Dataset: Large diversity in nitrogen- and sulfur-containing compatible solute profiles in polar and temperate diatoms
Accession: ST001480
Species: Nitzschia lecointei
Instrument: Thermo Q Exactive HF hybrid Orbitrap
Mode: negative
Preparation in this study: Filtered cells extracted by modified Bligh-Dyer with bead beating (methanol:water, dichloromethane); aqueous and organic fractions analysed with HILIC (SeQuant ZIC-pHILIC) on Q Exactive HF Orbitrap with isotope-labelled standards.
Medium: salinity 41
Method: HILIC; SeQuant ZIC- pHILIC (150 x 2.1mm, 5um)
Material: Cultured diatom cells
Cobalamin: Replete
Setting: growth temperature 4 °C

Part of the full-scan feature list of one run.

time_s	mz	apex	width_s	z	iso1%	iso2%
511	116.927	1.3e5	34	-	-	-
511	61.027	1.2e5	23	-	-	-
512	61.037	7.6e4	9	-	-	-
512	121.040	6.2e4	15	-	-	-
513	130.040	3.3e5	4	-	-	-
513	65.013	3.1e5	4	-	-	-
513	159.067	2.3e5	17	-	-	-
513	144.056	1.6e5	21	-	-	-
513	311.169	6.9e4	9	-	-	-
514	110.898	6.4e4	15	-	-	-
515	92.049	4.9e4	14	-	-	-
516	61.027	8.6e4	6	-	-	-
516	74.024	5.8e4	24	-	-	-
517	131.035	4.3e5	4	-	-	-
517	60.983	3.8e5	21	-	-	-
517	130.040	3.8e5	5	-	-	-
517	171.067	3.2e5	12	-	-	-
517	133.051	2.8e5	6	-	-	-
517	148.051	2.4e5	17	-	-	-
517	60.869	1.6e5	10	-	-	-
517	162.067	9.2e4	13	-	-	-
517	146.072	8.9e4	10	-	-	-
517	146.035	8.1e4	12	-	-	-
517	346.872	5.0e4	13	-	-	-
518	60.967	3.2e5	7	-	-	-
518	61.017	1.8e5	17	-	-	-
518	155.102	6.1e4	12	-	-	-
519	61.017	1.5e5	12	-	-	-
519	116.024	9.2e4	22	-	-	-
519	95.983	7.1e4	11	-	-	-
520	213.073	6.8e4	7	-	-	-
521	227.462	6.1e4	10	-	-	-
521	243.063	5.5e4	5	-	-	-
521	233.155	4.8e4	9	-	-	-
522	61.001	3.7e5	29	-	-	-
522	201.113	7.0e4	11	-	-	-
522	169.017	5.0e4	11	-	-	-
522	96.984	5.0e4	33	-	-	-
522	172.007	5.0e4	11	-	-	-
522	125.899	4.4e4	8	-	-	-
522	148.863	3.9e4	12	-	-	-
523	210.931	7.8e4	13	-	-	-
523	92.024	3.8e5	7	-	-	-
523	150.041	9.7e4	17	-	-	-
524	173.046	6.9e4	15	-	-	-
524	107.037	5.3e4	5	-	-	-
525	126.902	6.0e4	20	-	-	-
525	128.900	4.5e4	9	-	-	-
526	214.945	2.5e5	63	-	-	-
526	81.952	1.0e5	12	-	-	-
526	256.237	6.8e4	29	-	-	-
526	100.003	5.8e4	30	-	-	-
528	87.044	4.5e4	5	-	-	-
529	248.925	1.6e5	62	-	-	-
529	348.870	4.0e4	7	-	-	-
530	60.869	1.6e5	4	-	-	-
530	154.899	1.4e5	11	-	-	-
530	209.024	1.1e5	37	-	-	-
530	101.060	5.4e4	29	-	-	-
531	61.017	1.9e5	7	-	-	-
531	61.027	9.7e4	23	-	-	-
531	155.102	8.6e4	7	-	-	-
532	61.017	1.2e5	22	-	-	-
532	111.055	5.7e4	30	-	-	-
533	286.912	4.8e4	6	-	-	-
534	96.975	2.2e5	18	-	-	-
534	130.956	7.2e4	13	-	-	-
534	138.986	5.5e4	7	-	-	-
534	138.066	4.4e4	4	-	-	-
534	137.994	4.3e4	16	-	-	-
535	61.004	6.1e4	34	-	-	-
535	114.919	3.6e4	10	-	-	-
536	250.922	1.3e5	61	-	-	-
536	159.001	8.7e4	44	-	-	-
536	60.979	5.9e4	5	-	-	-
537	212.948	5.3e5	61	-	-	-
537	256.094	3.4e5	18	-	-	-
537	214.080	5.4e4	5	-	-	-
538	169.098	6.5e4	24	-	-	-
539	96.921	1.5e5	103	-	-	-
539	120.019	3.3e4	14	-	-	-
540	124.121	4.8e4	22	-	-	-
541	60.869	1.7e5	12	-	-	-
541	116.071	1.2e5	14	-	-	-
541	60.979	8.2e4	10	-	-	-
541	202.073	7.8e4	13	-	-	-
541	215.074	5.8e4	12	-	-	-
541	148.952	5.7e4	13	-	-	-
541	92.959	5.0e4	36	-	-	-
541	252.919	4.8e4	9	-	-	-
541	95.983	4.7e4	26	-	-	-
541	310.028	4.2e4	5	-	-	-
542	155.102	6.5e4	18	-	-	-
543	225.089	6.3e4	20	-	-	-
543	329.484	4.9e4	4	-	-	-
543	257.098	4.7e4	17	-	-	-
544	152.995	1.9e5	15	-	-	-
544	311.169	7.7e4	21	-	-	-
544	227.460	5.6e4	16	-	-	-
544	169.017	5.3e4	7	-	-	-
